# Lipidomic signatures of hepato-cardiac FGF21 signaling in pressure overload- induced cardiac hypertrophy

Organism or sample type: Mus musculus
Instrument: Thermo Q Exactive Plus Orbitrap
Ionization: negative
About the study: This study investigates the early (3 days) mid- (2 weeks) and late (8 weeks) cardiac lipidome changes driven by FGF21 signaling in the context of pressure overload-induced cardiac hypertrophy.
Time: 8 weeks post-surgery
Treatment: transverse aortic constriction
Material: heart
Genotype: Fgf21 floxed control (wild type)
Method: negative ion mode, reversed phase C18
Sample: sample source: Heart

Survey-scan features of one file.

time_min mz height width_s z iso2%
8.82 175.8876 8.2e4 22 - -
8.82 230.9312 7.6e4 18 - -
8.82 337.0296 7.5e4 28 - -
8.82 561.0369 7.4e4 56 - -
8.82 601.0309 6.5e4 74 - -
8.83 778.5400 1.9e5 8 1 -
8.83 238.9320 8.3e4 8 - -
8.84 164.8942 3.7e5 23 - -
8.84 159.8836 2.7e5 23 - -
8.84 980.5236 1.6e5 17 1 -
8.84 273.0168 9.5e4 27 - -
8.84 226.9942 7.1e4 28 - -
8.84 321.0179 6.6e4 23 - -
8.84 235.1084 6.1e4 56 - -
8.85 206.9416 2.4e5 19 - -
8.85 383.0154 9.7e4 23 - -
8.85 341.8577 6.7e4 18 - -
8.85 369.0361 6.6e4 28 - -
8.85 865.4529 6.5e4 12 - -
8.85 192.9278 6.1e4 7 - -
8.86 898.5807 1.5e5 17 - -
8.86 794.5717 1.4e5 11 1 -
8.86 305.0230 9.4e4 12 - -
8.86 853.6439 7.0e4 12 1 -
8.86 643.0407 6.4e4 93 - -
8.87 754.5397 7.4e4 6 - -
8.87 319.0022 6.1e4 16 - -
8.88 816.4501 6.3e4 13 - -
8.89 333.0184 8.1e4 60 - -
8.89 161.8882 8.1e4 21 - -
8.89 451.0392 7.4e4 28 - -
8.89 365.0244 7.0e4 23 - -
8.89 391.0024 6.2e4 24 - -
8.89 413.0058 5.8e4 29 - -
8.91 455.0143 7.4e4 29 - -
8.91 397.0309 6.6e4 27 - -
8.92 742.6323 7.3e4 28 - -
8.92 202.9929 7.2e4 68 - -
8.92 180.9883 7.1e4 31 - -
8.92 258.0075 5.9e4 16 - -
8.93 804.5563 1.4e5 10 - -
8.93 233.9302 8.3e4 21 - -
8.93 371.0151 7.8e4 30 - -
8.93 356.9992 7.3e4 26 - -
8.93 230.9881 7.0e4 14 - -
8.93 501.0364 7.0e4 26 - -
8.93 236.9952 7.0e4 58 - -
8.93 519.0269 6.2e4 26 - -
8.94 342.8555 7.8e4 9 - -
8.95 437.0236 9.0e4 18 - -
8.95 625.0500 7.0e4 30 - -
8.95 279.0063 6.0e4 29 - -
8.95 224.9951 6.0e4 60 - -
8.95 220.9836 5.8e4 34 - -
8.96 308.9979 7.8e4 12 - -
8.96 447.0275 7.5e4 25 - -
8.96 204.9885 7.0e4 30 - -
8.96 222.9994 6.5e4 30 - -
8.96 598.5172 6.4e4 13 - -
8.96 297.1465 6.1e4 47 - -
8.96 435.0277 5.9e4 9 - -
9.00 210.8474 1.5e5 4 - -
9.00 212.9973 8.1e4 33 - -
9.00 445.0318 6.6e4 16 - -
9.00 307.0022 5.9e4 24 - -
9.03 212.8485 2.4e5 8 - -
9.03 176.8581 1.4e5 4 - -
9.05 208.8483 9.7e4 5 - -
9.05 212.8449 8.3e4 15 - -
9.05 509.0441 6.0e4 30 - -
9.06 605.0264 6.7e4 15 - -
9.07 178.8576 3.2e5 9 - -
9.07 914.4710 2.8e5 15 - -
9.07 182.8605 2.2e5 17 - -
9.07 176.8581 1.8e5 2 - -
9.07 180.8549 1.2e5 16 - -
9.07 917.4728 1.1e5 18 - -
9.07 181.8561 9.1e4 13 - -
9.07 948.4280 8.8e4 9 - -
9.07 245.0041 7.4e4 118 - -
9.07 603.0475 6.5e4 16 - -
9.08 349.0133 8.4e4 15 - -
9.08 381.0198 7.1e4 41 - -
9.08 709.6476 6.7e4 23 - -
9.08 771.5551 6.3e4 10 - -
9.08 541.0505 6.2e4 43 - -
9.08 285.0004 6.1e4 13 - -
9.08 747.6172 5.9e4 15 - -
9.09 545.0255 6.8e4 23 - -
9.11 864.4702 3.3e5 9 1 -
9.11 869.4724 2.3e5 9 - -
9.11 303.2332 1.0e5 7 - -
9.11 816.6332 8.1e4 12 - -
9.11 159.0551 8.0e4 63 - -
9.11 725.0825 6.2e4 6 - -
9.11 461.0255 6.2e4 7 - -
9.11 621.0380 6.1e4 25 - -
9.11 765.8403 5.9e4 7 - -
9.11 573.0568 5.8e4 19 - -
9.13 882.4601 3.2e5 9 1 31
9.13 762.5462 2.7e5 10 1 -
9.13 210.8478 1.8e5 11 - -
9.13 802.5677 1.5e5 8 - -
9.13 176.8581 1.2e5 3 - -
9.13 501.0361 7.0e4 24 - -
9.13 607.0414 6.7e4 12 - -
9.13 595.0223 6.5e4 25 - -
9.14 834.5279 2.5e5 14 1 -
9.14 363.0292 7.3e4 14 - -
9.14 166.0861 6.8e4 27 - -
9.14 567.0285 6.3e4 11 - -
9.15 762.5666 3.1e5 18 1 -
9.15 463.0224 8.8e4 55 - -
9.15 184.8576 8.7e4 16 - -
9.15 413.0257 8.6e4 19 - -
9.15 543.0465 7.7e4 15 - -
9.15 527.0347 7.0e4 63 - -
9.15 539.0346 6.8e4 45 - -
9.15 559.0411 6.6e4 45 - -
9.15 483.0089 6.6e4 25 - -
9.15 591.0474 6.4e4 35 - -
9.15 399.0103 6.4e4 36 - -
9.15 293.1790 6.4e4 36 - -
9.15 693.0379 6.4e4 10 - -
9.15 739.0603 6.2e4 5 - -
9.15 655.0415 6.0e4 5 - -
9.16 801.5650 2.7e5 8 - -
9.16 158.8918 2.1e5 11 - -
9.16 477.0379 8.1e4 9 - -
9.16 295.0011 7.2e4 14 - -
9.16 453.0183 6.6e4 26 - -
9.16 315.0077 6.6e4 24 - -
9.16 645.0199 6.2e4 8 - -
9.16 829.5359 5.9e4 8 - -
9.16 317.0067 5.8e4 12 - -
9.18 212.8486 3.0e5 10 - -
9.18 182.8555 1.7e5 10 - -
9.18 211.8463 8.7e4 16 - -
9.18 675.0470 6.3e4 53 - -
9.19 206.8499 1.6e5 17 - -
9.19 967.4366 9.2e4 5 1 -
9.19 519.0269 5.9e4 21 - -
9.20 178.8577 3.8e5 7 - -
9.20 174.8598 3.6e5 17 - -
9.20 177.8588 3.5e5 17 - -
9.20 179.8590 2.1e5 15 - -
9.20 209.8490 1.9e5 17 - -
9.20 176.8583 1.8e5 7 - -
9.20 211.8492 1.5e5 15 - -
9.20 970.4365 1.2e5 6 1 -
9.20 431.0159 7.8e4 22 - -
9.21 584.5264 1.7e5 9 1 -
9.21 214.8507 1.4e5 17 - -
9.21 214.8457 1.2e5 16 - -
9.21 179.8559 1.1e5 16 - -
9.21 208.8483 1.0e5 11 - -
9.21 940.4867 9.3e4 9 - -
9.21 209.8798 7.6e4 16 - -
9.21 206.8783 6.9e4 10 - -
9.21 203.8773 6.3e4 11 - -
9.21 449.0068 6.1e4 5 - -
9.23 941.4849 2.2e5 8 1 -
9.23 221.1289 1.3e5 26 - -
9.24 323.0137 9.2e4 23 - -
9.24 304.8661 7.4e4 14 - -
9.24 202.8564 6.5e4 15 - -
9.24 860.5435 6.2e4 8 - -
9.26 333.8566 2.0e5 13 - -
9.26 247.8238 6.8e4 15 - -
9.28 820.5865 3.0e5 9 1 16
9.28 1044.8568 8.1e4 12 1 -
9.29 240.8250 3.8e5 14 - -
9.29 336.8563 3.3e5 12 1 -
9.29 248.8257 2.4e5 14 - -
9.29 242.8233 2.4e5 14 - -
9.29 334.8556 2.1e5 15 - -
9.29 198.8635 1.3e5 11 - -
9.29 176.8583 8.4e4 9 - -
9.29 840.6179 8.1e4 19 1 -
9.29 172.8886 7.3e4 23 - -
9.29 230.9881 6.9e4 13 - -
9.29 182.9864 6.6e4 53 - -
9.29 307.0023 6.5e4 20 - -
9.29 243.9529 6.5e4 10 - -
9.29 455.0142 6.2e4 46 - -
9.29 228.9052 6.2e4 10 - -
9.29 215.8453 6.0e4 9 - -
9.29 319.0025 6.0e4 17 - -
9.29 224.9978 6.0e4 20 - -
9.31 199.8502 3.1e5 11 - -
9.31 330.8576 1.7e5 13 - -
9.31 335.8567 1.4e5 13 - -
9.31 818.5718 1.3e5 9 1 -
9.31 236.9299 1.1e5 16 - -
9.31 216.8532 9.3e4 13 - -
9.31 200.8504 9.0e4 9 - -
9.31 217.8777 8.6e4 5 - -
9.31 337.0297 7.9e4 21 - -
9.31 227.9066 7.8e4 8 - -
9.31 401.0057 6.4e4 17 - -
9.31 259.9010 6.1e4 9 - -
9.33 245.8946 2.1e5 8 - -
9.33 203.9401 1.6e5 21 - -
9.33 243.9058 1.0e5 9 - -
9.33 368.9995 6.5e4 55 - -
9.34 158.8918 2.9e5 25 - -
9.34 770.5716 1.3e5 12 1 -
9.34 356.9996 6.2e4 21 - -
9.35 244.8970 3.1e5 7 - -
9.35 868.6085 2.4e5 9 1 -
9.35 198.9034 1.2e5 8 - -
9.35 183.9162 1.0e5 8 - -
9.35 164.8879 9.9e4 18 - -
9.35 209.0034 7.3e4 26 - -
9.35 419.0329 6.9e4 155 - -
9.35 359.8461 6.7e4 7 - -
9.36 834.6030 1.4e5 11 1 -
9.36 212.9101 9.4e4 14 - -
9.36 234.9292 7.3e4 17 - -
9.36 369.0360 6.7e4 23 - -
9.36 162.8872 6.6e4 18 - -
9.36 653.0447 6.3e4 21 - -
9.37 158.0810 4.0e5 12 1 -
9.37 342.8556 8.7e4 10 - -
9.37 273.0168 8.4e4 22 - -
9.37 222.9993 7.0e4 22 - -
9.37 341.8579 6.3e4 7 - -
9.38 161.8883 6.6e4 16 - -
9.39 230.9312 5.9e4 21 - -
9.39 321.0181 5.8e4 17 - -
9.41 233.9303 6.3e4 22 - -
9.41 625.0499 5.8e4 77 - -
9.43 810.5279 9.2e4 15 1 -
9.43 156.0653 6.8e4 39 - -
9.44 305.0230 9.5e4 25 - -
9.44 841.6447 6.2e4 9 - -
9.44 251.1400 5.9e4 20 - -
9.44 595.0228 5.9e4 29 - -
9.45 892.4707 2.4e5 12 1 -
9.45 712.5294 2.4e5 11 1 -
9.45 844.5954 1.3e5 20 - -
9.47 178.8576 2.9e5 7 - -
9.47 176.8580 1.3e5 5 - -
9.47 609.0382 6.8e4 55 - -
9.47 197.0022 6.5e4 29 - -
9.49 815.6292 4.0e5 13 1 14
9.49 918.4208 3.6e5 8 1 106
9.49 1486.0850 3.5e5 7 1 45
9.49 917.4210 2.9e5 9 - -
9.49 914.4219 2.7e5 7 1 57
9.49 922.4231 2.1e5 8 1 -
9.49 210.8477 1.5e5 6 - -
9.49 859.4630 1.3e5 9 - -
9.49 279.1636 1.0e5 15 - -
9.49 474.2861 8.7e4 19 - -
9.49 363.0289 6.8e4 12 - -
9.50 891.4688 4.0e5 15 - -
9.50 858.4601 1.2e5 11 - -
9.50 599.0349 6.0e4 26 - -
9.52 445.0319 7.8e4 24 - -
9.52 433.0118 7.3e4 31 - -
9.52 299.0155 6.1e4 13 - -
9.52 621.0380 6.1e4 9 - -
9.52 591.0473 6.0e4 19 - -
9.52 216.8477 5.9e4 13 - -
9.54 581.5267 3.3e5 54 1 -
9.54 840.4704 9.7e4 8 - -
9.54 208.8482 7.8e4 11 - -
9.55 746.6149 3.8e5 17 - -
9.55 838.5966 2.5e5 12 1 -
9.55 182.8605 2.4e5 18 - -
9.55 184.8575 9.5e4 15 - -
9.55 211.8461 8.9e4 18 - -
9.55 317.0064 7.7e4 18 - -
9.55 399.0267 6.8e4 11 - -
9.55 485.0246 6.6e4 71 - -
9.55 511.0213 6.4e4 7 - -
9.55 495.0285 6.3e4 19 - -
9.57 872.4759 2.5e5 8 1 -
9.57 182.8555 1.8e5 18 - -
9.57 726.6455 1.4e5 20 - -
9.57 850.4693 1.1e5 9 - -
9.57 293.1795 1.0e5 18 - -
9.57 206.9878 6.8e4 94 - -
9.57 212.8449 6.3e4 20 - -
9.58 890.4661 3.4e5 13 - -
9.58 843.5351 1.5e5 11 - -
9.58 1029.8730 1.0e5 15 - -
9.58 353.2009 7.1e4 53 - -
9.58 543.0465 6.6e4 125 - -
9.60 1326.0708 1.2e5 7 1 -
9.60 419.2574 7.0e4 63 - -
9.61 747.6168 9.2e4 16 - -
9.61 381.0198 6.3e4 16 - -
9.62 780.5545 3.2e5 9 1 19
9.62 922.4757 2.4e5 12 - -
9.62 179.8559 1.5e5 18 - -
9.62 550.5117 9.6e4 10 - -
9.62 309.1746 8.4e4 65 - -
9.64 729.6159 3.3e5 17 1 -
9.64 1027.8666 2.9e5 18 1 -
9.64 210.8478 2.2e5 12 - -
9.64 176.8582 2.1e5 13 - -
9.64 550.5213 1.8e5 6 1 -
9.64 842.5324 1.8e5 13 - -
9.64 586.4977 1.2e5 9 - -
9.64 214.8457 1.2e5 9 - -
9.64 650.4464 1.2e5 5 - -
9.64 725.4016 1.1e5 7 - -
9.64 726.4020 1.0e5 7 - -
9.64 1007.8979 1.0e5 15 - -
9.64 160.9726 8.6e4 72 - -
9.64 727.4033 8.6e4 5 - -
9.64 181.8561 7.2e4 26 - -
9.64 475.0218 6.7e4 6 - -
9.64 535.0223 6.1e4 14 - -
9.64 230.9874 6.0e4 17 - -
9.65 178.8576 3.7e5 12 - -
9.65 177.8588 3.3e5 18 - -
9.65 174.8597 3.1e5 18 - -
9.65 725.6419 3.1e5 18 - -
9.65 159.9744 2.4e5 108 - -
9.65 179.8590 2.1e5 18 - -
9.65 209.8490 1.7e5 18 - -
9.65 214.8507 1.5e5 19 - -
9.65 1131.7295 1.0e5 8 1 -
9.65 555.0290 7.8e4 14 - -
9.65 722.4018 7.8e4 4 - -
9.65 567.0283 6.2e4 53 - -
9.65 507.0283 6.0e4 20 - -
9.65 541.0139 5.9e4 9 - -
9.65 313.1650 5.8e4 48 - -
9.66 212.8486 2.8e5 21 - -
9.66 206.8499 1.7e5 18 - -
9.66 180.8548 1.3e5 11 - -
9.66 1245.7061 9.1e4 8 1 -
9.66 257.0047 6.7e4 10 - -
9.66 982.4364 6.6e4 5 - -
9.66 701.5839 6.2e4 11 - -
9.68 904.4813 1.9e5 9 1 -
9.68 728.4017 1.2e5 8 1 -
9.68 584.5263 1.2e5 8 - -
9.68 1085.7236 7.8e4 8 1 -
9.69 709.6469 9.3e4 10 - -
9.69 611.0342 7.7e4 24 - -
9.69 952.4864 7.6e4 9 - -
9.69 208.8483 7.5e4 11 - -
9.71 326.1881 2.3e5 90 - -
9.71 1141.8442 1.6e5 42 1 39
9.72 953.4853 1.4e5 10 1 31
9.75 176.8583 7.1e4 24 - -
9.76 791.6012 3.1e5 21 - -
9.76 628.5530 6.3e4 7 2 -
9.80 792.6040 9.6e4 20 - -
9.80 533.0425 6.3e4 9 - -
9.81 840.6230 8.1e4 16 - -
9.81 369.0359 7.5e4 7 - -
9.81 281.0056 5.9e4 18 - -
9.82 615.0464 6.4e4 40 - -
9.84 194.9878 6.0e4 19 - -
9.85 1235.8008 2.1e5 10 1 32
9.89 243.9057 1.7e5 39 - -
9.90 804.5774 1.5e5 33 - -
9.90 212.9102 1.1e5 45 - -
9.90 161.9124 1.0e5 57 - -
9.90 190.8583 7.6e4 19 - -
9.90 209.0035 6.0e4 24 - -
9.92 201.8582 3.9e5 43 - -
9.92 894.6246 3.1e5 13 1 -
9.92 227.9066 1.3e5 35 - -
9.92 240.9112 8.8e4 36 - -
9.92 182.9183 6.6e4 24 - -
9.93 674.5138 3.5e5 10 1 -
9.93 332.8560 1.7e5 42 - -
9.93 228.9052 6.9e4 63 - -
9.95 789.5663 6.1e4 11 - -
9.96 216.8532 1.5e5 39 - -
9.96 247.8922 1.1e5 15 - -
9.96 805.5806 9.1e4 32 - -
9.96 219.8748 8.6e4 22 - -
9.96 274.8960 7.0e4 36 - -
9.96 896.6311 5.9e4 13 - -
9.98 359.8461 8.2e4 39 - -
9.98 298.8674 6.6e4 40 - -
9.99 198.8636 1.8e5 42 - -
9.99 226.9087 8.7e4 16 - -
9.99 197.8557 6.0e4 39 - -
10.01 161.8844 4.0e5 54 - -
10.01 245.8243 3.9e5 40 - -
10.01 906.6246 3.4e5 13 1 -
10.01 781.5592 2.5e5 11 - -
10.01 341.8848 8.3e4 17 - -
10.01 762.5456 5.9e4 16 - -
10.02 248.8257 3.4e5 42 - -
10.02 752.5614 3.0e5 10 1 -
10.02 258.9008 2.8e5 43 - -
10.02 217.8776 2.4e5 20 - -
10.02 818.5719 1.9e5 10 - -
10.02 202.8564 1.1e5 36 - -
10.02 349.8171 7.8e4 21 - -
